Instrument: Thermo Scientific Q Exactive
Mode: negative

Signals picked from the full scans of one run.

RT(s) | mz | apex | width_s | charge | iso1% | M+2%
894 | 142.074 | 6.6e5 | 23 | - | - | -
894 | 944.006 | 6.1e5 | 5 | - | - | -
894 | 533.991 | 5.6e5 | 14 | - | - | -
894 | 780.501 | 4.8e5 | 12 | - | - | -
894 | 949.019 | 4.4e5 | 7 | - | - | -
894 | 141.048 | 4.1e5 | 15 | - | - | -
894 | 715.654 | 3.2e5 | 9 | - | - | -
894 | 839.004 | 2.8e5 | 20 | - | - | -
894 | 121.014 | 1.4e5 | 26 | - | - | -
894 | 70.606 | 1.2e5 | 19 | - | - | -
895 | 674.539 | 6.6e5 | 13 | - | - | -
895 | 862.504 | 3.7e5 | 19 | - | - | -
895 | 116.928 | 3.1e5 | 17 | - | - | -
895 | 662.510 | 1.6e5 | 9 | - | - | -
896 | 140.960 | 6.4e5 | 12 | - | - | -
896 | 733.012 | 3.6e5 | 35 | - | - | -
896 | 768.481 | 3.5e5 | 13 | - | - | -
898 | 920.000 | 7.1e5 | 15 | - | - | -
898 | 510.024 | 6.6e5 | 54 | - | - | -
898 | 551.453 | 6.5e5 | 20 | - | - | -
898 | 374.004 | 4.0e5 | 11 | - | - | -
898 | 905.010 | 3.5e5 | 15 | - | - | -
898 | 974.028 | 3.3e5 | 10 | - | - | -
898 | 769.524 | 3.0e5 | 7 | - | - | -
899 | 903.506 | 3.9e5 | 9 | - | - | -
899 | 551.491 | 3.0e5 | 7 | - | - | -
901 | 718.045 | 5.4e5 | 12 | - | - | -
901 | 604.515 | 3.7e5 | 6 | - | - | -
901 | 673.028 | 2.7e5 | 11 | - | - | -
901 | 687.020 | 6.2e5 | 3 | - | - | -
901 | 851.025 | 6.0e5 | 18 | - | - | -
901 | 632.530 | 5.0e5 | 18 | - | - | -
901 | 756.998 | 3.7e5 | 2 | - | - | -
901 | 880.547 | 3.7e5 | 3 | - | - | -
901 | 714.423 | 3.7e5 | 7 | - | - | -
901 | 614.985 | 3.4e5 | 35 | - | - | -
901 | 862.002 | 9.0e5 | 12 | - | - | -
901 | 810.022 | 8.3e5 | 14 | - | - | -
901 | 636.042 | 5.2e5 | 16 | - | - | -
901 | 867.017 | 4.7e5 | 9 | - | - | -
901 | 741.003 | 3.6e5 | 4 | - | - | -
901 | 209.999 | 3.3e5 | 5 | - | - | -
901 | 429.024 | 1.6e5 | 6 | - | - | -
901 | 892.527 | 1.3e5 | 11 | - | - | -
902 | 778.990 | 3.3e5 | 7 | - | - | -
902 | 196.994 | 2.7e5 | 7 | - | - | -
902 | 198.975 | 3.9e5 | 2 | - | - | -
902 | 776.007 | 1.7e5 | 6 | - | - | -
902 | 668.977 | 1.7e5 | 2 | - | - | -
902 | 769.022 | 6.3e5 | 25 | - | - | -
902 | 388.273 | 2.0e5 | 9 | - | - | -
902 | 538.016 | 1.2e5 | 2 | - | - | -
902 | 144.024 | 4.7e5 | 14 | - | - | -
902 | 115.076 | 3.2e5 | 7 | - | - | -
903 | 575.494 | 4.3e5 | 16 | - | - | -
903 | 944.507 | 3.1e5 | 2 | - | - | -
903 | 839.005 | 1.9e5 | 2 | - | - | -
903 | 171.139 | 1.7e5 | 2 | - | - | -
903 | 586.998 | 1.2e5 | 3 | - | - | -
903 | 698.498 | 6.4e5 | 5 | - | - | -
903 | 526.987 | 3.9e5 | 2 | - | - | -
903 | 659.000 | 3.8e5 | 2 | - | - | -
903 | 307.997 | 1.8e5 | 7 | - | - | -
903 | 701.022 | 4.6e5 | 5 | - | - | -
903 | 662.009 | 4.1e5 | 5 | - | - | -
904 | 728.020 | 5.7e5 | 11 | - | - | -
904 | 780.501 | 4.3e5 | 2 | - | - | -
904 | 455.013 | 9.2e5 | 55 | - | - | -
904 | 633.544 | 5.3e5 | 7 | - | - | -
904 | 616.495 | 5.0e5 | 2 | - | - | -
904 | 674.495 | 4.4e5 | 5 | - | - | -
904 | 715.653 | 3.6e5 | 7 | - | - | -
904 | 926.964 | 3.2e5 | 15 | - | - | -
904 | 757.000 | 1.6e5 | 2 | - | - | -
904 | 651.010 | 1.1e5 | 3 | - | - | -
905 | 645.517 | 8.8e5 | 34 | 2 | 51 | -
905 | 551.448 | 7.7e5 | 7 | - | - | -
905 | 308.030 | 6.3e5 | 13 | - | - | -
905 | 142.074 | 6.2e5 | 8 | - | - | -
905 | 920.501 | 4.6e5 | 5 | - | - | -
905 | 826.515 | 3.3e5 | 2 | - | - | -
905 | 850.483 | 3.2e5 | 2 | - | - | -
905 | 562.970 | 2.8e5 | 2 | - | - | -
905 | 908.518 | 1.8e5 | 3 | - | - | -
905 | 390.033 | 8.6e5 | 37 | - | - | -
905 | 509.988 | 4.6e5 | 2 | - | - | -
905 | 800.048 | 4.2e5 | 5 | - | - | -
905 | 703.512 | 3.6e5 | 18 | - | - | -
905 | 791.981 | 3.4e5 | 3 | - | - | -
905 | 727.477 | 3.2e5 | 2 | - | - | -
905 | 138.020 | 3.2e5 | 2 | - | - | -
905 | 87.045 | 1.3e5 | 8 | - | - | -
905 | 612.974 | 1.1e5 | 2 | - | - | -
905 | 472.036 | 7.3e5 | 14 | - | - | -
905 | 645.474 | 2.9e5 | 5 | - | - | -
905 | 180.037 | 2.7e5 | 2 | - | - | -
905 | 873.983 | 1.7e5 | 4 | - | - | -
905 | 862.504 | 4.0e5 | 2 | - | - | -
906 | 744.012 | 7.6e5 | 7 | - | - | -
906 | 810.023 | 7.2e5 | 9 | - | - | -
906 | 908.018 | 5.6e5 | 3 | - | - | -
906 | 690.992 | 3.2e5 | 2 | - | - | -
906 | 306.198 | 3.1e5 | 5 | - | - | -
906 | 903.505 | 3.0e5 | 2 | - | - | -
906 | 226.027 | 1.4e5 | 10 | - | - | -
906 | 411.990 | 4.5e5 | 7 | - | - | -
906 | 768.481 | 4.2e5 | 3 | - | - | -
906 | 128.004 | 3.7e5 | 5 | - | - | -
906 | 764.026 | 3.6e5 | 4 | - | - | -
906 | 417.321 | 2.6e5 | 7 | - | - | -
906 | 364.978 | 2.6e5 | 8 | - | - | -
906 | 715.497 | 4.8e5 | 6 | - | - | -
906 | 633.494 | 4.4e5 | 2 | - | - | -
906 | 714.432 | 3.3e5 | 5 | - | - | -
906 | 576.997 | 3.2e5 | 4 | - | - | -
906 | 347.021 | 2.9e5 | 4 | - | - | -
906 | 987.009 | 1.6e5 | 3 | - | - | -
906 | 203.032 | 1.4e5 | 2 | - | - | -
906 | 538.012 | 1.2e5 | 3 | - | - | -
907 | 616.998 | 3.0e5 | 5 | - | - | -
907 | 469.710 | 1.3e5 | 3 | - | - | -
907 | 662.009 | 5.7e5 | 3 | - | - | -
907 | 209.004 | 9.4e5 | 71 | - | - | -
907 | 124.001 | 7.4e5 | 56 | - | - | -
907 | 604.515 | 6.0e5 | 3 | - | - | -
907 | 141.966 | 5.9e5 | 7 | - | - | -
907 | 82.003 | 5.6e5 | 5 | - | - | -
907 | 897.498 | 4.9e5 | 51 | - | - | -
907 | 785.514 | 4.7e5 | 5 | - | - | -
907 | 928.029 | 4.4e5 | 1 | - | - | -
907 | 921.003 | 1.8e5 | 4 | - | - | -
907 | 504.994 | 1.6e5 | 2 | - | - | -
908 | 880.546 | 4.0e5 | 2 | - | - | -
908 | 592.029 | 3.2e5 | 4 | - | - | -
908 | 197.048 | 2.7e5 | 2 | - | - | -
908 | 699.000 | 3.1e5 | 7 | - | - | -
908 | 387.786 | 2.0e5 | 8 | - | - | -
908 | 87.045 | 1.3e5 | 2 | - | - | -
908 | 962.549 | 4.0e5 | 4 | - | - | -
908 | 255.233 | 2.7e5 | 4 | - | - | -
908 | 690.992 | 1.6e5 | 7 | - | - | -
909 | 986.009 | 7.8e5 | 35 | - | - | -
909 | 554.039 | 6.5e5 | 31 | - | - | -
909 | 691.186 | 3.0e5 | 34 | - | - | -
909 | 82.003 | 6.2e5 | 5 | - | - | -
909 | 805.027 | 4.3e5 | 2 | - | - | -
909 | 908.518 | 3.1e5 | 5 | - | - | -
909 | 778.990 | 2.5e5 | 5 | - | - | -
909 | 550.619 | 7.9e5 | 7 | - | - | -
909 | 744.513 | 3.2e5 | 12 | - | - | -
909 | 892.026 | 6.2e5 | 4 | - | - | -
909 | 619.018 | 5.5e5 | 3 | - | - | -
909 | 632.528 | 4.7e5 | 7 | - | - | -
909 | 155.032 | 3.4e5 | 5 | - | - | -
909 | 577.548 | 1.5e5 | 9 | - | - | -
910 | 785.013 | 7.1e5 | 4 | - | - | -
910 | 838.501 | 6.7e5 | 2 | - | - | -
910 | 703.010 | 6.5e5 | 4 | - | - | -
910 | 447.966 | 5.7e5 | 2 | - | - | -
910 | 701.022 | 4.4e5 | 2 | - | - | -
910 | 429.023 | 1.4e5 | 3 | - | - | -
910 | 780.502 | 5.0e5 | 2 | - | - | -
910 | 374.005 | 3.4e5 | 5 | - | - | -
910 | 715.649 | 3.3e5 | 3 | - | - | -
910 | 928.029 | 3.3e5 | 3 | - | - | -
910 | 282.974 | 2.2e5 | 6 | - | - | -
910 | 265.016 | 1.4e5 | 5 | - | - | -
911 | 551.449 | 7.9e5 | 2 | - | - | -
911 | 944.005 | 6.9e5 | 5 | - | - | -
911 | 563.012 | 6.0e5 | 3 | - | - | -
911 | 921.548 | 3.5e5 | 2 | - | - | -
911 | 809.484 | 2.6e5 | 5 | - | - | -
911 | 537.016 | 6.5e5 | 32 | - | - | -
911 | 850.483 | 3.3e5 | 2 | - | - | -
911 | 85.595 | 1.3e5 | 24 | - | - | -
911 | 821.503 | 6.6e5 | 1 | - | - | -
911 | 826.015 | 6.3e5 | 3 | - | - | -
911 | 662.008 | 5.3e5 | 7 | 2 | 53 | -
911 | 839.545 | 3.8e5 | 2 | - | - | -
911 | 800.048 | 3.7e5 | 4 | - | - | -
911 | 494.995 | 1.2e5 | 2 | - | - | -
912 | 867.017 | 6.3e5 | 5 | 2 | 68 | -
912 | 903.505 | 4.2e5 | 4 | - | - | -
912 | 608.990 | 3.3e5 | 2 | - | - | -
912 | 972.982 | 2.6e5 | 7 | - | - | -
912 | 714.436 | 2.0e5 | 3 | - | - | -
912 | 928.530 | 1.1e5 | 2 | - | - | -
912 | 645.474 | 3.4e5 | 3 | - | - | -
912 | 974.028 | 4.4e5 | 3 | - | - | -
912 | 862.504 | 4.4e5 | 4 | - | - | -
912 | 727.479 | 3.5e5 | 5 | - | - | -
912 | 826.516 | 3.4e5 | 5 | - | - | -
912 | 292.003 | 3.0e5 | 2 | - | - | -
912 | 944.507 | 2.9e5 | 4 | - | - | -
912 | 846.528 | 1.3e5 | 2 | - | - | -
912 | 817.509 | 3.3e5 | 2 | - | - | -
912 | 387.785 | 1.6e5 | 3 | - | - | -
913 | 209.999 | 3.2e5 | 3 | - | - | -
913 | 863.005 | 2.7e5 | 3 | - | - | -
913 | 846.028 | 5.8e5 | 2 | - | - | -
913 | 687.019 | 4.4e5 | 3 | - | - | -
913 | 887.030 | 3.9e5 | 3 | 2 | 61 | -
913 | 987.010 | 2.6e5 | 5 | - | - | -
913 | 226.027 | 1.5e5 | 6 | - | - | -
913 | 113.993 | 1.4e5 | 7 | - | - | -
913 | 592.492 | 1.2e5 | 3 | - | - | -
914 | 895.016 | 7.4e5 | 4 | - | - | -
914 | 75.008 | 7.1e5 | 2 | - | - | -
914 | 832.981 | 3.6e5 | 3 | - | - | -
914 | 791.980 | 3.3e5 | 2 | - | - | -
914 | 306.197 | 1.5e5 | 5 | - | - | -
914 | 575.494 | 3.4e5 | 2 | - | - | -
914 | 388.271 | 1.2e5 | 3 | - | - | -
914 | 486.006 | 6.0e5 | 6 | - | - | -
914 | 635.014 | 4.7e5 | 4 | - | - | -
914 | 411.991 | 4.7e5 | 11 | - | - | -
914 | 817.008 | 4.0e5 | 3 | - | - | -
914 | 776.007 | 3.1e5 | 4 | - | - | -
914 | 604.474 | 1.8e5 | 4 | - | - | -
914 | 717.015 | 1.5e5 | 3 | - | - | -
914 | 809.484 | 1.1e5 | 3 | - | - | -
915 | 568.009 | 6.2e5 | 5 | - | - | -
915 | 650.012 | 5.8e5 | 5 | 1 | 45 | -
915 | 533.991 | 5.8e5 | 8 | - | - | -
915 | 739.500 | 5.3e5 | 3 | - | - | -
915 | 82.003 | 5.3e5 | 7 | - | - | -
915 | 487.001 | 4.9e5 | 5 | - | - | -
915 | 633.538 | 3.4e5 | 3 | - | - | -
915 | 750.979 | 3.1e5 | 1 | - | - | -
915 | 776.506 | 1.3e5 | 3 | - | - | -
915 | 746.985 | 1.2e5 | 3 | - | - | -
915 | 428.022 | 9.4e5 | 10 | - | - | -
915 | 389.290 | 5.6e5 | 22 | - | - | -
915 | 732.015 | 4.9e5 | 5 | 1 | 46 | -
915 | 672.969 | 4.8e5 | 5 | - | - | -
915 | 944.006 | 4.3e5 | 3 | - | - | -
915 | 709.978 | 4.1e5 | 4 | - | - | -
915 | 569.005 | 4.0e5 | 3 | - | - | -
915 | 780.502 | 3.9e5 | 2 | - | - | -
915 | 905.011 | 3.3e5 | 5 | - | - | -
915 | 616.998 | 2.7e5 | 2 | - | - | -
915 | 814.016 | 2.5e5 | 5 | - | - | -
915 | 75.008 | 7.8e5 | 1 | - | - | -
915 | 157.123 | 4.9e5 | 166 | - | - | -
915 | 196.994 | 3.8e5 | 3 | - | - | -
915 | 754.973 | 3.7e5 | 4 | - | - | -
915 | 715.958 | 3.3e5 | 3 | - | - | -
915 | 128.004 | 2.4e5 | 4 | - | - | -
915 | 494.994 | 1.1e5 | 5 | - | - | -
916 | 590.966 | 4.1e5 | 7 | - | - | -
916 | 828.988 | 2.4e5 | 2 | - | - | -
916 | 199.170 | 1.1e5 | 2 | - | - | -
916 | 468.711 | 4.6e5 | 2 | - | - | -
916 | 347.020 | 3.1e5 | 8 | - | - | -
916 | 632.951 | 8.1e5 | 8 | - | - | -
916 | 550.949 | 5.4e5 | 7 | - | - | -
916 | 844.962 | 4.5e5 | 2 | - | - | -
916 | 836.977 | 4.1e5 | 4 | - | - | -
916 | 778.990 | 3.5e5 | 5 | - | - | -
916 | 570.986 | 2.9e5 | 3 | - | - | -
916 | 313.104 | 2.9e5 | 4 | - | - | -
916 | 550.625 | 2.9e5 | 2 | - | - | -
916 | 645.475 | 2.6e5 | 3 | - | - | -
916 | 621.959 | 1.4e5 | 1 | - | - | -
916 | 669.476 | 1.1e5 | 2 | - | - | -
916 | 696.988 | 4.7e5 | 7 | - | - | -
916 | 562.971 | 3.6e5 | 4 | - | - | -
916 | 705.982 | 3.3e5 | 2 | - | - | -
916 | 860.994 | 2.8e5 | 2 | - | - | -
916 | 762.960 | 2.7e5 | 6 | - | - | -
916 | 118.041 | 2.2e5 | 2 | - | - | -
916 | 265.016 | 2.1e5 | 7 | - | - | -
916 | 693.975 | 1.4e5 | 3 | - | - | -
916 | 779.962 | 1.1e5 | 2 | - | - | -
917 | 387.263 | 7.6e5 | 4 | - | - | -
917 | 442.992 | 4.6e5 | 9 | - | - | -
917 | 158.989 | 4.2e5 | 45 | - | - | -
917 | 668.976 | 4.2e5 | 5 | - | - | -
917 | 926.966 | 4.0e5 | 6 | - | - | -
917 | 627.975 | 3.6e5 | 2 | - | - | -
917 | 524.995 | 2.9e5 | 4 | - | - | -
917 | 521.969 | 2.6e5 | 3 | - | - | -
917 | 623.968 | 2.2e5 | 4 | - | - | -
917 | 225.994 | 4.0e5 | 7 | - | - | -
917 | 791.979 | 2.0e5 | 3 | - | - | -
917 | 697.955 | 1.9e5 | 5 | - | - | -
917 | 541.964 | 1.4e5 | 4 | - | - | -
917 | 471.008 | 1.3e5 | 8 | - | - | -
917 | 708.946 | 1.0e5 | 4 | - | - | -
917 | 680.956 | 3.6e5 | 4 | - | - | -
917 | 429.023 | 2.5e5 | 3 | - | - | -
917 | 594.989 | 2.5e5 | 3 | - | - | -
918 | 614.986 | 5.6e5 | 7 | - | - | -
918 | 261.979 | 2.9e5 | 17 | - | - | -
918 | 544.940 | 2.5e5 | 5 | - | - | -
918 | 284.962 | 1.9e5 | 9 | - | - | -
918 | 203.033 | 1.6e5 | 3 | - | - | -
918 | 142.996 | 6.1e5 | 24 | - | - | -
918 | 322.995 | 3.0e5 | 6 | - | - | -
918 | 586.973 | 2.5e5 | 3 | - | - | -
918 | 553.987 | 2.4e5 | 2 | - | - | -
918 | 97.026 | 1.9e5 | 3 | - | - | -
918 | 140.910 | 1.5e5 | 3 | - | - | -
918 | 360.989 | 6.9e5 | 10 | - | - | -
918 | 469.348 | 2.8e5 | 2 | - | - | -
918 | 658.975 | 2.6e5 | 6 | - | - | -
919 | 186.038 | 1.5e5 | 4 | - | - | -
919 | 450.979 | 5.0e5 | 10 | - | - | -
919 | 426.960 | 2.4e5 | 4 | - | - | -
919 | 472.003 | 1.9e5 | 2 | - | - | -
919 | 580.958 | 1.8e5 | 2 | - | - | -
919 | 366.964 | 1.6e5 | 2 | - | - | -
919 | 545.971 | 1.4e5 | 3 | - | - | -
919 | 94.980 | 7.6e5 | 5 | - | - | -
919 | 283.961 | 4.7e5 | 13 | - | - | -
919 | 532.981 | 4.6e5 | 9 | - | - | -
919 | 307.997 | 3.2e5 | 8 | - | - | -
919 | 375.178 | 2.3e5 | 1 | - | - | -
919 | 199.170 | 1.7e5 | 4 | - | - | -
919 | 566.921 | 1.6e5 | 5 | - | - | -
919 | 672.944 | 1.4e5 | 5 | - | - | -
919 | 141.235 | 1.3e5 | 3 | - | - | -
919 | 468.945 | 6.7e5 | 10 | - | - | -
919 | 386.942 | 4.1e5 | 11 | - | - | -
919 | 278.986 | 3.7e5 | 15 | - | - | -
919 | 462.937 | 3.4e5 | 8 | - | - | -
919 | 242.965 | 3.3e5 | 18 | - | - | -
919 | 142.075 | 3.1e5 | 4 | - | - | -
919 | 508.963 | 2.7e5 | 6 | - | - | -
919 | 626.943 | 1.5e5 | 5 | - | - | -
919 | 631.954 | 1.4e5 | 3 | - | - | -
919 | 331.000 | 1.4e5 | 2 | - | - | -
919 | 590.942 | 1.4e5 | 2 | 1 | 48 | -
920 | 122.022 | 6.2e5 | 17 | - | - | -
920 | 201.020 | 5.8e5 | 7 | - | - | -
920 | 267.090 | 2.5e5 | 6 | - | - | -
920 | 140.798 | 1.6e5 | 6 | - | - | -
920 | 92.034 | 1.5e5 | 2 | - | - | -
920 | 752.911 | 1.2e5 | 2 | - | - | -
920 | 197.048 | 4.9e5 | 9 | - | - | -
920 | 368.976 | 4.4e5 | 16 | - | - | -
920 | 182.012 | 3.8e5 | 20 | - | - | -
920 | 342.895 | 3.1e5 | 19 | - | - | -
920 | 424.898 | 2.4e5 | 13 | - | - | -
920 | 588.904 | 2.4e5 | 6 | - | - | -
920 | 87.045 | 2.1e5 | 67 | - | - | -
920 | 247.984 | 1.8e5 | 7 | - | - | -
921 | 390.000 | 5.0e5 | 7 | - | - | -
921 | 304.847 | 3.8e5 | 4 | - | - | -
921 | 670.906 | 1.9e5 | 6 | - | - | -
921 | 200.054 | 1.7e5 | 5 | - | - | -
921 | 75.008 | 9.2e5 | 6 | - | - | -
921 | 236.065 | 8.0e5 | 10 | 1 | 15 | -
921 | 318.068 | 2.3e5 | 4 | - | - | -
921 | 215.015 | 2.2e5 | 7 | - | - | -
921 | 76.970 | 2.1e5 | 4 | - | - | -
921 | 424.982 | 1.3e5 | 5 | - | - | -
921 | 365.031 | 1.1e5 | 5 | - | - | -
921 | 101.006 | 2.1e5 | 4 | - | - | -
921 | 117.001 | 1.9e5 | 4 | - | - | -
921 | 156.997 | 1.7e5 | 11 | - | - | -
921 | 185.076 | 1.6e5 | 12 | - | - | -
921 | 130.060 | 1.6e5 | 101 | - | - | -
921 | 303.033 | 1.0e5 | 2 | - | - | -
922 | 166.983 | 3.6e5 | 8 | - | - | -
922 | 137.027 | 3.0e5 | 7 | - | - | -
922 | 598.954 | 1.6e5 | 5 | - | - | -
922 | 120.016 | 8.4e5 | 7 | 1 | 12 | -
922 | 115.040 | 4.8e5 | 14 | - | - | -
922 | 265.074 | 3.5e5 | 7 | - | - | -
922 | 82.003 | 2.7e5 | 2 | - | - | -
922 | 506.900 | 2.5e5 | 9 | - | - | -
922 | 329.987 | 2.0e5 | 4 | - | - | -
922 | 100.009 | 1.6e5 | 12 | - | - | -
922 | 281.051 | 1.5e5 | 2 | - | - | -
922 | 78.981 | 1.1e5 | 5 | - | - | -
922 | 151.039 | 1.0e5 | 2 | - | - | -
922 | 180.037 | 7.4e5 | 6 | 1 | 22 | -
922 | 222.029 | 2.0e5 | 4 | - | - | -
922 | 235.181 | 1.5e5 | 10 | - | - | -
923 | 222.916 | 4.4e5 | 6 | - | - | -
923 | 352.212 | 2.5e5 | 6 | - | - | -
923 | 258.047 | 1.7e5 | 5 | - | - | -
923 | 262.979 | 1.5e5 | 3 | - | - | -
923 | 176.044 | 1.2e5 | 3 | - | - | -
923 | 160.962 | 1.2e5 | 12 | - | - | -
923 | 484.919 | 2.3e5 | 7 | - | - | -
923 | 149.055 | 3.2e5 | 39 | - | - | -
923 | 96.939 | 3.0e5 | 6 | - | - | -
923 | 141.967 | 2.4e5 | 2 | - | - | -
923 | 118.051 | 1.6e5 | 48 | - | - | -
923 | 328.058 | 1.2e5 | 4 | - | - | -
923 | 227.005 | 1.3e5 | 4 | - | - | -
923 | 78.981 | 1.2e5 | 1 | - | - | -
924 | 380.934 | 5.4e5 | 15 | - | - | -
924 | 73.029 | 5.2e5 | 13 | - | - | -
924 | 155.065 | 3.1e5 | 9 | - | - | -
924 | 402.916 | 2.9e5 | 16 | - | - | -
924 | 93.046 | 1.7e5 | 6 | - | - | -
924 | 344.958 | 1.5e5 | 12 | - | - | -
